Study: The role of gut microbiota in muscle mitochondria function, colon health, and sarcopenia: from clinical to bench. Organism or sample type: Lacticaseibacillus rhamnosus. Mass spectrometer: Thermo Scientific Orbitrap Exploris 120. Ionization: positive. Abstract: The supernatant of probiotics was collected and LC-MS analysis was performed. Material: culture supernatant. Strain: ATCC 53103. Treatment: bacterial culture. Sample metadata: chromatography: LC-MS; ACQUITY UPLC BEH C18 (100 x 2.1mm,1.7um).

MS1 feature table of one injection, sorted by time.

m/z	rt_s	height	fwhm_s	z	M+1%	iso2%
140.1	36	3.0e6	3	-	-	-
773.5	36	2.9e6	7	-	-	-
445.8	36	2.7e6	8	-	-	-
764.8	36	2.1e6	4	-	-	-
788.2	36	2.1e6	5	-	-	-
959.2	36	1.2e6	5	-	-	-
633.4	36	1.1e6	4	-	-	-
774.5	36	6.6e6	5	1	57	-
500.3	36	6.3e6	3	-	-	-
82.1	36	6.2e6	4	-	-	-
797.5	36	5.9e6	5	-	-	-
716.0	36	5.8e6	3	-	-	-
680.4	36	5.7e6	5	-	-	-
667.4	36	5.5e6	4	-	-	-
754.5	36	5.1e6	3	-	-	-
690.0	36	4.6e6	4	-	-	-
752.5	36	4.1e6	9	-	-	-
170.1	36	3.9e6	3	-	-	-
811.9	36	3.8e6	4	-	-	-
788.5	36	3.1e6	5	1	54	-
773.2	36	3.0e6	7	-	-	-
731.5	36	2.9e6	4	-	-	-
72.0	36	2.8e6	4	-	-	-
84.5	37	7.9e6	3	-	-	-
711.5	37	6.4e6	5	-	-	-
499.3	37	5.8e6	3	-	-	-
712.0	37	5.4e6	3	-	-	-
796.5	37	5.0e6	6	-	-	-
775.0	37	4.8e6	3	-	-	-
797.0	37	3.6e6	3	-	-	-
675.9	37	3.2e6	3	-	-	-
675.4	38	7.8e6	3	-	-	-
734.0	38	6.8e6	7	-	-	-
818.5	38	5.1e6	6	-	-	-
793.2	38	3.0e6	11	-	-	-
553.3	38	2.0e6	7	-	-	-
76.9	38	1.7e6	6	-	-	-
776.5	38	3.6e6	6	-	-	-
459.3	39	5.5e6	3	-	-	-
543.3	39	5.2e6	4	-	-	-
497.2	39	4.6e6	3	-	-	-
719.5	39	4.6e6	5	-	-	-
117.1	39	4.2e6	4	-	-	-
228.1	39	3.8e6	3	-	-	-
821.2	39	3.4e6	9	-	-	-
878.0	39	1.4e6	5	-	-	-
89.4	40	6.1e6	5	-	-	-
756.0	40	7.3e6	5	-	-	-
91.8	40	6.9e6	5	-	-	-
742.0	40	6.6e6	3	-	-	-
588.4	40	5.4e6	6	-	-	-
863.1	40	5.1e6	3	-	-	-
841.6	40	4.5e6	4	-	-	-
798.5	40	4.3e6	7	-	-	-
840.6	40	4.3e6	6	-	-	-
820.0	40	3.4e6	4	-	-	-
819.0	40	3.3e6	6	-	-	-
841.1	40	3.0e6	6	-	-	-
837.1	40	2.8e6	3	-	-	-
800.0	41	7.6e6	6	-	-	-
94.3	41	7.3e6	5	-	-	-
720.0	41	6.8e6	4	-	-	-
778.5	41	5.1e6	5	-	-	-
625.3	41	4.8e6	3	-	-	-
587.4	41	4.4e6	5	-	-	-
764.0	41	4.3e6	5	-	-	-
820.5	41	4.1e6	9	-	-	-
819.5	41	3.4e6	7	-	-	-
763.5	42	6.5e6	3	-	-	-
96.8	42	5.1e6	7	-	-	-
858.6	42	4.0e6	5	-	-	-
884.6	42	4.0e6	6	-	-	-
863.6	42	3.7e6	7	-	-	-
777.1	42	1.8e6	7	-	-	-
585.3	42	7.6e6	5	-	-	-
72.2	42	6.5e6	5	-	-	-
822.0	42	5.2e6	8	-	-	-
572.4	42	5.2e6	6	-	-	-
786.0	42	4.3e6	9	-	-	-
740.5	42	3.5e6	4	-	-	-
547.3	42	3.3e6	5	-	-	-
669.3	42	2.9e6	5	-	-	-
864.0	42	2.4e6	5	-	-	-
102.1	43	4.4e6	7	-	-	-
137.1	43	4.3e6	3	-	-	-
251.1	43	2.9e6	8	-	-	-
261.1	43	2.2e6	4	-	-	-
355.7	44	5.0e6	6	-	-	-
629.3	44	4.6e6	4	-	-	-
242.1	44	4.2e6	5	-	-	-
347.2	44	3.4e6	5	-	-	-
578.1	44	1.7e6	9	-	-	-
225.1	44	1.9e6	6	-	-	-
164.1	45	6.5e6	6	-	-	-
886.6	45	2.9e6	9	-	-	-
769.5	45	2.7e6	5	-	-	-
99.2	45	2.4e6	8	-	-	-
859.1	45	2.2e6	10	-	-	-
636.4	46	6.9e6	7	-	-	-
899.1	46	5.4e6	2	-	-	-
